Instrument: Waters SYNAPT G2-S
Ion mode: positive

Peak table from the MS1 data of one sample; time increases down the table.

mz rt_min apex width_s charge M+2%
357.0090 20.04 5.8e2 48 - -
118.0655 20.04 5.1e2 57 - -
489.0530 20.04 5.1e2 215 - -
541.2551 20.04 4.7e2 37 - -
628.4927 20.04 4.3e2 62 - -
441.3206 20.04 3.6e2 24 - -
509.3577 20.04 3.2e2 62 - -
375.3460 20.04 3.2e2 48 - -
804.2348 20.10 1.4e3 45 - -
315.1757 20.10 7.4e2 65 - -
415.2532 20.10 7.1e2 102 - -
520.3299 20.10 7.1e2 81 - -
210.1792 20.10 4.4e2 25 - -
768.7040 20.10 4.2e2 98 - -
227.2000 20.10 3.9e2 73 - -
540.1602 20.10 3.8e2 33 - -
213.2416 20.10 3.0e2 37 - -
320.2960 20.10 2.5e2 32 - -
393.2072 20.10 2.4e2 40 - -
129.1023 20.16 9.2e2 33 - -
170.1303 20.16 8.1e2 77 - -
250.1900 20.16 4.3e2 97 - -
391.3407 20.16 3.8e2 25 - -
325.2120 20.16 3.1e2 45 - -
483.1767 20.16 3.1e2 32 - -
824.7678 20.24 7.0e2 32 - -
252.1711 20.24 5.9e2 48 - -
808.7251 20.24 4.3e2 25 - -
283.2639 20.24 3.8e2 40 - -
665.4193 20.24 3.6e2 53 - -
696.4316 20.24 3.5e2 45 - -
432.2779 20.30 6.0e2 279 - -
170.1170 20.30 5.2e2 37 - -
320.7156 20.30 4.2e2 122 - -
262.1784 20.30 4.1e2 24 - -
270.3139 20.30 3.8e2 37 - -
494.4093 20.30 3.5e2 62 - -
664.4562 20.38 1.1e3 45 - -
621.3911 20.38 5.4e2 85 - -
410.1843 20.38 5.4e2 118 - -
170.1273 20.38 4.9e2 52 - -
707.1156 20.38 4.5e2 25 - -
607.3898 20.38 3.5e2 41 - -
461.1940 20.43 4.4e2 147 - -
517.3465 20.43 4.4e2 93 - -
788.5996 20.51 4.6e2 77 - -
424.3599 20.51 3.3e2 33 - -
246.1239 20.51 2.9e2 33 - -
746.5665 20.51 2.9e2 37 - -
752.2296 20.57 1.6e3 65 - -
804.2424 20.57 1.6e3 100 1 -
752.6384 20.57 5.1e2 119 - -
584.4747 20.57 4.8e2 37 - -
673.3385 20.57 4.2e2 64 - -
108.0684 20.57 3.0e2 20 - -
324.9854 20.57 2.5e2 32 - -
539.1616 20.63 5.5e2 80 - -
211.1799 20.63 5.2e2 57 - -
388.2492 20.63 4.8e2 40 - -
349.3291 20.63 4.3e2 60 - -
520.3296 20.63 3.6e2 28 - -
213.2387 20.63 2.8e2 32 - -
117.1136 20.71 6.0e2 62 - -
717.3640 20.71 5.3e2 239 - -
652.4118 20.71 3.7e2 33 - -
709.4460 20.71 3.4e2 37 - -
479.2741 20.71 3.2e2 45 - -
155.0873 20.77 6.8e2 50 - -
132.0555 20.77 4.0e2 102 - -
523.2993 20.77 3.7e2 69 - -
369.4296 20.77 3.1e2 35 - -
761.3881 20.85 6.7e2 70 - -
649.4216 20.85 3.3e2 48 - -
499.1461 20.85 3.3e2 53 - -
751.5619 20.85 3.1e2 32 - -
665.4206 20.99 6.9e2 25 - -
368.4189 20.99 5.7e2 40 - -
729.2213 20.99 5.4e2 155 - -
503.3319 20.99 4.6e2 73 - -
680.4760 20.99 3.7e2 20 - -
753.4702 20.99 3.3e2 24 - -
737.4820 20.99 3.2e2 32 - -
179.1169 20.99 2.7e2 44 - -
585.2779 21.05 5.3e2 24 - -
552.6306 21.05 3.5e2 100 - -
838.7870 21.05 2.8e2 37 - -
329.2126 21.05 2.6e2 40 - -
222.1698 21.10 5.6e2 182 - -
570.5932 21.10 3.5e2 77 - -
427.3866 21.10 3.2e2 65 - -
357.0100 21.10 3.0e2 40 - -
252.1698 21.18 5.9e2 85 - -
728.2352 21.18 5.0e2 48 - -
838.7725 21.18 4.1e2 37 - -
473.3199 21.18 3.8e2 45 - -
430.2407 21.18 3.8e2 17 - -
125.0824 21.18 3.7e2 37 - -
848.7609 21.24 5.6e2 57 - -
264.1958 21.24 4.4e2 70 - -
193.1473 21.24 4.1e2 53 - -
635.4082 21.24 3.8e2 57 - -
119.0905 21.24 3.8e2 33 - -
655.3765 21.24 3.7e2 170 - -
526.4287 21.24 3.2e2 45 - -
343.0137 21.32 7.6e2 33 - -
274.1706 21.32 5.4e2 134 - -
323.1959 21.32 5.0e2 170 - -
170.1167 21.32 4.7e2 28 - -
319.2820 21.32 4.6e2 102 - -
389.2508 21.32 3.8e2 40 - -
223.0636 21.32 3.5e2 57 - -
527.2457 21.32 3.2e2 24 - -
284.0243 21.38 4.4e2 94 - -
322.2142 21.38 3.9e2 28 - -
278.1090 21.38 3.7e2 37 - -
218.1077 21.46 6.2e2 186 - -
376.3545 21.46 6.1e2 65 - -
191.0550 21.46 6.0e2 179 - -
176.1284 21.46 4.7e2 57 - -
405.2220 21.46 4.6e2 32 - -
615.1790 21.46 4.4e2 52 - -
226.1450 21.46 3.8e2 80 - -
208.0317 21.46 3.6e2 60 - -
672.5203 21.46 3.4e2 53 - -
732.5462 21.46 3.2e2 60 - -
164.1072 21.46 3.1e2 20 - -
114.8932 21.52 1.3e3 191 - -
459.4756 21.52 1.3e3 57 - -
347.3152 21.52 5.4e2 80 - -
516.5383 21.52 5.0e2 35 - -
400.9826 21.52 4.3e2 122 - -
357.2373 21.52 4.0e2 50 - -
235.1810 21.52 3.8e2 32 - -
431.0872 21.52 2.9e2 32 - -
822.7439 21.58 6.7e2 65 - -
673.3335 21.58 6.3e2 89 - -
362.3644 21.58 5.1e2 40 - -
287.1244 21.58 3.9e2 48 - -
805.4114 21.58 3.7e2 48 - -
459.2755 21.58 3.7e2 70 - -
184.1807 21.58 3.5e2 73 - -
129.1020 21.58 3.2e2 52 - -
135.0791 21.58 2.8e2 37 - -
504.1062 21.66 5.3e2 89 - -
520.3305 21.66 4.3e2 53 - -
388.2521 21.66 4.1e2 37 - -
335.3408 21.66 2.9e2 28 - -
786.5946 21.72 7.7e2 105 - -
823.7478 21.72 7.2e2 32 - -
327.3805 21.72 7.1e2 317 - -
551.5020 21.72 5.2e2 57 - -
429.0802 21.72 4.6e2 37 - -
119.0871 21.72 4.5e2 130 - -
309.2128 21.72 4.2e2 25 - -
367.1563 21.72 3.7e2 52 - -
750.5551 21.72 3.3e2 60 - -
262.1794 21.72 3.0e2 28 - -
781.1362 21.79 1.3e3 33 - -
753.2319 21.79 5.2e2 52 - -
808.7365 21.79 5.1e2 97 - -
362.3695 21.79 4.9e2 174 - -
441.3184 21.79 4.4e2 62 - -
335.1226 21.79 4.3e2 77 - -
628.4966 21.79 3.5e2 37 - -
429.3177 21.79 3.4e2 37 - -
369.4261 21.79 3.4e2 44 - -
629.3099 21.85 5.3e2 212 - -
477.2986 21.85 5.0e2 72 - -
207.1489 21.85 4.1e2 155 - -
261.1945 21.85 3.7e2 73 - -
825.7651 21.85 3.5e2 40 - -
546.3951 21.85 3.2e2 32 - -
395.1699 21.93 4.4e2 32 - -
649.4246 21.93 4.3e2 62 - -
299.1610 21.93 3.7e2 49 - -
372.0627 21.93 2.6e2 40 - -
652.4103 21.93 2.6e2 32 - -
613.1830 21.99 1.6e3 33 - -
523.3000 21.99 6.0e2 33 - -
723.5180 21.99 5.2e2 49 - -
709.4432 21.99 4.3e2 24 - -
228.1011 21.99 4.1e2 82 - -
175.1452 21.99 3.5e2 44 - -
101.0605 21.99 2.9e2 20 - -
611.3519 22.05 6.3e2 33 - -
374.3403 22.05 6.2e2 313 - -
665.4567 22.05 5.4e2 69 - -
335.1645 22.05 3.7e2 28 - -
358.0428 22.05 3.5e2 69 - -
277.1892 22.05 3.5e2 44 - -
686.5529 22.05 3.1e2 24 - -
849.4434 22.05 2.9e2 28 - -
365.1348 22.13 5.1e2 114 - -
519.1352 22.13 5.1e2 53 - -
690.1921 22.13 4.2e2 142 - -
824.7550 22.13 4.0e2 25 - -
181.0333 22.13 4.0e2 157 - -
359.2414 22.13 3.9e2 24 - -
227.1997 22.13 3.7e2 98 - -
441.2964 22.13 3.3e2 33 - -
725.2359 22.19 1.3e3 37 - -
286.3100 22.19 6.8e2 114 - -
835.7513 22.19 5.5e2 37 - -
468.3873 22.19 5.3e2 65 - -
430.2405 22.19 5.0e2 45 - -
233.1643 22.19 4.3e2 24 - -
811.7469 22.19 3.4e2 28 - -
124.1122 22.19 3.3e2 28 - -
487.5062 22.27 7.6e2 32 - -
505.0997 22.27 3.9e2 49 - -
292.1903 22.27 3.5e2 62 - -
151.1229 22.27 3.0e2 49 - -
325.2109 22.27 2.6e2 20 - -
585.2851 22.33 6.5e2 125 - -
335.1255 22.33 5.9e2 20 - -
268.9769 22.33 4.9e2 117 - -
794.7196 22.33 4.7e2 117 - -
144.9276 22.33 4.3e2 137 - -
371.3243 22.33 4.3e2 40 - -
165.1382 22.33 4.0e2 105 - -
843.6724 22.33 3.9e2 65 - -
311.2683 22.33 3.9e2 37 - -
815.6392 22.33 3.8e2 73 - -
319.2835 22.33 3.4e2 25 - -
591.3887 22.33 3.1e2 28 - -
482.4040 22.33 2.9e2 73 - -
722.4949 22.41 1.2e3 15 - -
753.4724 22.41 5.2e2 60 - -
539.1602 22.41 5.1e2 147 - -
349.3278 22.41 4.5e2 44 - -
311.1145 22.41 4.4e2 60 - -
225.1606 22.41 4.3e2 105 - -
297.2172 22.41 3.1e2 49 - -
413.2621 22.47 7.0e2 65 - -
409.2715 22.47 6.0e2 37 - -
181.1329 22.47 4.8e2 89 - -
787.5993 22.47 4.5e2 69 - -
788.6017 22.47 4.3e2 20 - -
644.4888 22.47 3.7e2 28 - -
125.0827 22.47 2.8e2 40 - -
309.2166 22.52 8.1e2 122 - -
509.3567 22.52 6.2e2 130 - -
170.1294 22.52 5.9e2 53 - -
838.7728 22.60 5.9e2 37 - -
262.1790 22.60 4.0e2 60 - -
552.6335 22.60 4.0e2 52 - -
323.1293 22.60 3.8e2 65 - -
358.0645 22.60 3.0e2 42 - -
570.5952 22.60 2.5e2 28 - -
369.3823 22.66 1.2e3 73 - -
763.2033 22.66 8.3e2 101 - -
561.3738 22.66 5.0e2 40 - -
415.2511 22.66 4.7e2 110 - -
405.2217 22.66 4.3e2 90 - -
234.0822 22.66 3.8e2 85 - -
702.4051 22.66 3.4e2 78 - -
270.3139 22.66 3.2e2 44 - -
551.4983 22.66 2.6e2 28 - -
538.1640 22.74 9.3e2 57 - -
416.0325 22.74 7.8e2 17 - -
584.4681 22.74 5.2e2 49 - -
210.2038 22.74 3.9e2 65 - -
332.2115 22.74 3.9e2 37 - -
320.2933 22.74 3.8e2 73 - -
264.1957 22.74 3.1e2 60 - -
485.3022 22.74 2.8e2 40 - -
439.1912 22.80 6.4e2 119 - -
129.1022 22.80 5.1e2 77 - -
357.0109 22.80 4.2e2 85 - -
389.3956 22.80 4.1e2 45 - -
236.2012 22.80 3.8e2 24 - -
523.3041 22.80 3.8e2 57 - -
233.1621 22.80 3.6e2 60 - -
454.2120 22.80 3.0e2 102 - -
166.1339 22.80 2.9e2 24 - -
804.2510 22.88 9.4e2 32 1 -
407.3356 22.88 7.5e2 271 - -
327.3849 22.88 6.4e2 28 - -
389.2500 22.88 4.5e2 60 - -
808.7337 22.88 4.4e2 40 - -
445.2216 22.88 3.8e2 28 - -
607.3938 22.88 3.0e2 28 - -
101.0088 22.88 2.9e2 45 - -
783.1434 22.94 8.7e2 109 - -
837.2458 22.94 8.5e2 97 - -
430.2437 22.94 6.6e2 35 - -
215.1264 22.94 5.7e2 70 - -
175.1315 22.94 4.4e2 20 - -
325.2116 22.94 3.9e2 20 - -
837.7645 22.94 3.9e2 20 - -
505.1051 22.94 3.8e2 28 - -
788.6165 22.94 3.2e2 25 - -
701.4092 23.00 8.5e2 89 - -
312.3630 23.00 6.1e2 57 - -
335.1258 23.00 6.1e2 20 - -
517.3479 23.00 5.4e2 105 - -
673.3414 23.00 4.3e2 37 - -
696.4324 23.00 4.1e2 137 - -
223.1799 23.00 3.8e2 42 - -
672.5227 23.00 3.8e2 25 - -
370.3855 23.00 3.4e2 28 - -
324.2306 23.00 3.0e2 37 - -
437.2038 23.00 2.8e2 32 - -
845.7030 23.00 2.7e2 20 - -
299.1617 23.08 7.7e2 25 - -
395.1654 23.08 7.5e2 162 - -
665.4180 23.08 4.6e2 52 - -
694.1809 23.08 3.8e2 60 - -
632.1107 23.08 3.6e2 90 - -
835.7437 23.14 4.0e2 33 - -
459.4771 23.22 1.1e3 49 - -
585.2883 23.22 5.7e2 28 - -
753.2326 23.22 5.4e2 85 - -
476.3069 23.22 4.6e2 232 - -
237.1589 23.22 3.5e2 32 - -
389.1909 23.22 3.5e2 57 - -
193.1702 23.28 6.3e2 90 - -
608.3848 23.28 4.7e2 64 - -
181.1583 23.28 3.0e2 24 - -
307.1990 23.36 5.4e2 102 - -
504.1035 23.36 4.2e2 28 - -
652.4066 23.36 3.8e2 60 - -
805.4130 23.36 3.6e2 69 - -
212.1637 23.36 3.4e2 50 - -
621.3904 23.41 8.6e2 50 - -
271.1521 23.41 7.9e2 52 - -
149.0819 23.41 5.9e2 159 - -
357.0614 23.41 5.3e2 35 - -
849.7707 23.41 4.7e2 42 - -
673.3315 23.41 4.4e2 40 - -
429.2947 23.41 3.7e2 49 - -
431.2388 23.41 3.4e2 40 - -
523.5975 23.41 3.1e2 49 - -
460.4771 23.41 2.6e2 15 - -
764.2138 23.47 6.6e2 162 - -
787.5999 23.47 5.7e2 42 1 -
175.1322 23.47 5.6e2 32 - -
224.1278 23.47 5.2e2 40 - -
376.3557 23.47 4.6e2 105 - -
567.3267 23.47 4.4e2 126 - -
209.0122 23.47 4.3e2 57 - -
277.1904 23.47 3.8e2 37 - -
607.3852 23.47 3.5e2 37 - -
153.0900 23.47 3.3e2 42 - -
264.1947 23.47 3.0e2 20 - -
497.2334 23.55 1.1e3 187 - -
388.3948 23.55 6.9e2 37 - -
611.3465 23.55 5.2e2 20 - -
489.0541 23.55 5.0e2 102 - -
400.9829 23.55 4.6e2 52 - -
838.7772 23.55 4.5e2 28 - -
841.6686 23.55 4.1e2 53 - -
122.9805 23.55 3.3e2 37 - -
494.4087 23.55 3.2e2 28 - -
410.1838 23.61 7.4e2 102 - -
585.2822 23.61 6.4e2 69 - -
311.2031 23.61 5.3e2 77 - -
679.4365 23.61 5.0e2 44 - -
238.1800 23.61 4.3e2 45 - -
318.2774 23.61 4.1e2 94 - -
235.0778 23.61 3.0e2 37 - -
669.2025 23.61 2.3e2 36 - -
319.1138 23.69 5.6e2 49 - -
101.0599 23.69 4.6e2 110 - -
552.6326 23.69 4.6e2 78 - -
843.6807 23.69 4.5e2 32 - -
165.1390 23.69 4.3e2 62 - -
311.1174 23.69 2.9e2 37 - -
541.2579 23.75 8.4e2 117 - -
227.1855 23.75 5.4e2 20 - -
837.7629 23.75 5.4e2 28 - -
235.1813 23.75 4.3e2 50 - -
520.3290 23.75 4.1e2 94 - -
803.6475 23.75 3.6e2 85 - -
298.3448 23.75 3.2e2 20 - -
838.2327 23.83 6.4e2 162 - -
170.1287 23.83 4.9e2 42 - -
347.3124 23.83 4.7e2 117 - -
319.2829 23.83 3.8e2 33 - -
768.7033 23.83 2.8e2 32 - -
429.2411 23.89 1.6e3 52 - -
379.1931 23.89 4.7e2 70 - -
694.1805 23.89 4.2e2 49 - -
844.6785 23.89 2.9e2 44 - -
345.1661 23.95 5.5e2 134 - -
367.1554 23.95 5.4e2 97 - -
415.2523 23.95 5.1e2 65 - -
389.1918 23.95 4.6e2 65 - -
291.9930 23.95 4.4e2 37 - -
780.7041 23.95 3.9e2 90 - -
750.5564 23.95 3.5e2 37 - -
436.3550 23.95 3.3e2 32 - -
538.1662 24.03 6.0e2 25 - -
804.2293 24.09 6.5e2 25 - -
848.7650 24.09 5.1e2 89 - -
253.1429 24.09 4.2e2 81 - -
477.2996 24.09 4.2e2 45 - -
823.7498 24.09 4.1e2 85 - -
332.2102 24.09 3.5e2 52 - -
228.1014 24.09 3.4e2 45 - -
